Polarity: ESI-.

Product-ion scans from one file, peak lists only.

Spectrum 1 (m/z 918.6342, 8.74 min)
strong (>30%): 470.3237 918.6351
medium (5-30%): 130.0873 242.1873 342.2033
weak (<5%): 328.1876

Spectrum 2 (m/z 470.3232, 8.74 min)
strong (>30%): 470.3234

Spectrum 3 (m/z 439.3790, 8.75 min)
strong (>30%): 439.3794
medium (5-30%): 72.9929

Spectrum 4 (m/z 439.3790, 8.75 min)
strong (>30%): 439.3764
medium (5-30%): 99.9258 116.9286

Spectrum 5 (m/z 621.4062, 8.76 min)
strong (>30%): 115.9207 116.9284 395.3530 413.3636
medium (5-30%): 99.9257 100.9335 113.9262 116.9209 117.9285 134.8946 136.8916 144.9233 396.3564 399.3478 400.3512 414.3669 439.3791 621.4062

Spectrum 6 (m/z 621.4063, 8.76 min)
strong (>30%): 585.4293 621.4016

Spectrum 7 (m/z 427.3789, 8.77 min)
strong (>30%): 427.3792
medium (5-30%): 72.9929

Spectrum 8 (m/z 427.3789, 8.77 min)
strong (>30%): 427.3792
medium (5-30%): 72.9929

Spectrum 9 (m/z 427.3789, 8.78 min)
strong (>30%): 427.3788

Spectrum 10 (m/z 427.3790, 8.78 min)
strong (>30%): 427.3796
medium (5-30%): 72.9930

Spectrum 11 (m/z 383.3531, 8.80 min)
strong (>30%): 383.3535
medium (5-30%): 337.3480

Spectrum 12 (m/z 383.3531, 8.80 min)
strong (>30%): 383.3532
medium (5-30%): 337.3479

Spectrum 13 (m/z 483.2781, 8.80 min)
strong (>30%): 483.2781
medium (5-30%): 481.2829

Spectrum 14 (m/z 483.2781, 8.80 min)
strong (>30%): 115.9208
medium (5-30%): 483.2788

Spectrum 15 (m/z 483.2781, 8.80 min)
strong (>30%): 115.9205
medium (5-30%): 483.2786

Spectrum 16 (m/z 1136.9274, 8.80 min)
strong (>30%): 383.3536
medium (5-30%): 337.3479 752.5696 1136.9308

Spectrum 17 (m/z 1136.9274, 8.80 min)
strong (>30%): 383.3531

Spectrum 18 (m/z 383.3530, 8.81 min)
strong (>30%): 383.3531

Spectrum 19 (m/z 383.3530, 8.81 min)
strong (>30%): 337.3476 383.3531

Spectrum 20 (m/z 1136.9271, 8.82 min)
strong (>30%): 383.3532
medium (5-30%): 337.3477 752.5685 1136.9281

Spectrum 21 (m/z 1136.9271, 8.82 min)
strong (>30%): 383.3535 1136.9308

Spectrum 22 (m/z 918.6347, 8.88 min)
strong (>30%): 129.0670 918.6353
medium (5-30%): 115.0513 257.1870 452.3132

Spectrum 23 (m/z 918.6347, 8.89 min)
strong (>30%): 918.6348

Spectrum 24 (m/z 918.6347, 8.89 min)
strong (>30%): 129.0669 918.6354
medium (5-30%): 257.1868

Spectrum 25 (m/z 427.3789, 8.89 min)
strong (>30%): 427.3788

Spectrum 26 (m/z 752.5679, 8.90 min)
strong (>30%): 752.5679

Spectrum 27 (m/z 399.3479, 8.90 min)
strong (>30%): 399.3474
medium (5-30%): 72.9929

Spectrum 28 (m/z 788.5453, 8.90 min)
strong (>30%): 788.5468
medium (5-30%): 752.5692

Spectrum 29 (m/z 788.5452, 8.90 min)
strong (>30%): 788.5453

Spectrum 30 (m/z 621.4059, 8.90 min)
strong (>30%): 585.4297 621.4061
medium (5-30%): 255.2328 329.1894

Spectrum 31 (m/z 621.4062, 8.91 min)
strong (>30%): 585.4296
medium (5-30%): 255.2332 329.1887

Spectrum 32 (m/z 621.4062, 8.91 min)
strong (>30%): 585.4293

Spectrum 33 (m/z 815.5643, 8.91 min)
strong (>30%): 61.9880
medium (5-30%): 815.5668

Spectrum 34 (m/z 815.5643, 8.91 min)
strong (>30%): 61.9882
medium (5-30%): 815.5709

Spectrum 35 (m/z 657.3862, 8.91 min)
strong (>30%): 621.4033
medium (5-30%): 583.4134 585.4271 611.5458 619.3892

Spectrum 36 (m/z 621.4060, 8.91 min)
strong (>30%): 621.4061

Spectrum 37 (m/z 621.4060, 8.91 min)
strong (>30%): 585.4295 621.4059
medium (5-30%): 255.2336 329.1892

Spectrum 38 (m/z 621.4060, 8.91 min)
strong (>30%): 585.4296 621.4064

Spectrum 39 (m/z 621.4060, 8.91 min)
strong (>30%): 585.4291 621.4042

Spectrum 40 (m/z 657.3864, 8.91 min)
strong (>30%): 657.3864

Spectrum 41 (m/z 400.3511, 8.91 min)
strong (>30%): 400.3484
medium (5-30%): 72.9930

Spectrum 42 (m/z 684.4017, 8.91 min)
strong (>30%): 684.4017

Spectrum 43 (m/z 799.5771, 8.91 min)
strong (>30%): 798.5741 799.5773

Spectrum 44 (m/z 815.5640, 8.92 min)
strong (>30%): 115.9206 116.9284 134.8946 383.3530 621.4060 623.4032 788.5453 798.5742 815.5641
medium (5-30%): 99.9257 144.9233 399.3478 413.3635 427.3790 622.4094 789.5486 790.5445 799.5773

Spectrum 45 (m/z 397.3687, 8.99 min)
strong (>30%): 397.3689
medium (5-30%): 351.3634

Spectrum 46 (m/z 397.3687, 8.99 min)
strong (>30%): 397.3691
medium (5-30%): 351.3637

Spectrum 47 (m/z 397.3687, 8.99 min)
strong (>30%): 397.3691
medium (5-30%): 351.3635

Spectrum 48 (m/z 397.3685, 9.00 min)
strong (>30%): 397.3686

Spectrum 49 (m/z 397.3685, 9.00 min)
strong (>30%): 397.3688
medium (5-30%): 351.3633

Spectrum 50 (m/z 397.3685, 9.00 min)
strong (>30%): 397.3687
medium (5-30%): 351.3634

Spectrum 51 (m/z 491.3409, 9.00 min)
strong (>30%): 115.9207 116.9284 397.3686
medium (5-30%): 99.9257 100.9336 116.9209 134.8946 136.8916 144.9233 398.3719 399.3477 413.3635
weak (<5%): 112.9856 117.9285 139.0018 383.3530 399.3742 427.3788

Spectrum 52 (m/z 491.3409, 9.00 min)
strong (>30%): 96.9601 491.3433

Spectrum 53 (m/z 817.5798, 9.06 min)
strong (>30%): 817.5797

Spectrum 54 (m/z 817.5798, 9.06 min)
strong (>30%): 61.9881
medium (5-30%): 817.5812

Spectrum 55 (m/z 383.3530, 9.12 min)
strong (>30%): 115.9207 116.9284 134.8946
medium (5-30%): 99.9258 100.9336 112.9856 113.0027 116.9209 117.9286 132.8678 135.8947 135.9709 136.8916 139.0018 144.9233 150.8894
weak (<5%): 113.9262 134.8652

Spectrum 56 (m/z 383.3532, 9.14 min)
strong (>30%): 383.3534
medium (5-30%): 337.3477

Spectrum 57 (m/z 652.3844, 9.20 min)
strong (>30%): 606.5484 616.4074 652.3840

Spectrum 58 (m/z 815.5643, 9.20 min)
strong (>30%): 115.9207 116.9285 134.8946 790.5613 800.5898 801.5930
medium (5-30%): 99.9258 100.9336 116.9209 136.8916 144.9234 411.3843 617.5112 754.5836 755.5871 761.6263 791.5647 792.5597

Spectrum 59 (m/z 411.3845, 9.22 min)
strong (>30%): 411.3849
medium (5-30%): 365.3792

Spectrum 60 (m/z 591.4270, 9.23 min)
strong (>30%): 591.4271
